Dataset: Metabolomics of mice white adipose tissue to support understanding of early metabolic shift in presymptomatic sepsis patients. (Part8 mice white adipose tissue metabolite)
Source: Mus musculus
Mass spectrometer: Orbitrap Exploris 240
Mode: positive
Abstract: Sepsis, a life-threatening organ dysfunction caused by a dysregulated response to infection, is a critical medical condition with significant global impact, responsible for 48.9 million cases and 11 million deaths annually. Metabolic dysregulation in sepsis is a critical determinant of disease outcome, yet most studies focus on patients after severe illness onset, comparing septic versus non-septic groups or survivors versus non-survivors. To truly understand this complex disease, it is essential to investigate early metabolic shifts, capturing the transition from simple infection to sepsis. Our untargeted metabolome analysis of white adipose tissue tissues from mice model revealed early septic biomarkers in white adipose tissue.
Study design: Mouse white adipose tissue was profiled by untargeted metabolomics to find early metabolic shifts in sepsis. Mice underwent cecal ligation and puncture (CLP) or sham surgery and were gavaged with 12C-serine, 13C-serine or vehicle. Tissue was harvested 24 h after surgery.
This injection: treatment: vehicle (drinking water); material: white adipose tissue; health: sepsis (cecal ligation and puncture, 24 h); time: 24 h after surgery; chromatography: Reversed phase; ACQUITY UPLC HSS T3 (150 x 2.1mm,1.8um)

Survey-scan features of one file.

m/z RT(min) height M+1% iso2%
703.576 11.44 7.7e4 - -
257.248 11.44 7.3e4 - -
608.385 11.44 7.2e4 - -
702.536 11.45 3.9e5 46 -
734.570 11.45 1.6e5 41 -
691.350 11.45 1.5e5 - -
279.232 11.45 8.0e4 - -
355.285 11.45 7.5e4 - -
624.237 11.45 7.4e4 - -
337.272 11.46 7.2e4 - -
470.812 11.47 7.6e4 - -
215.126 11.47 7.2e4 - -
331.889 11.47 7.1e4 - -
518.812 11.47 6.8e4 - -
658.510 11.49 5.5e5 38 -
543.842 11.49 8.6e4 - -
131.070 11.49 7.8e4 - -
199.126 11.49 7.6e4 - -
551.346 11.49 7.1e4 - -
615.487 11.50 2.7e5 - -
548.452 11.50 2.1e5 - -
513.415 11.50 1.9e5 - -
115.039 11.52 1.6e5 - -
168.102 11.53 7.8e4 - -
614.484 11.54 6.7e5 - -
553.407 11.54 5.3e5 34 -
489.314 11.54 7.4e4 - -
114.055 11.54 7.3e4 - -
617.384 11.54 7.0e4 - -
570.458 11.55 8.4e5 31 -
694.496 11.55 1.3e5 - -
315.134 11.55 7.3e4 - -
616.490 11.55 7.1e4 - -
477.301 11.56 9.8e4 - -
517.778 11.56 8.7e4 - -
163.075 11.56 7.4e4 - -
564.359 11.57 8.7e4 - -
470.351 11.57 8.2e4 - -
526.431 11.58 8.1e5 31 -
549.455 11.59 7.8e4 - -
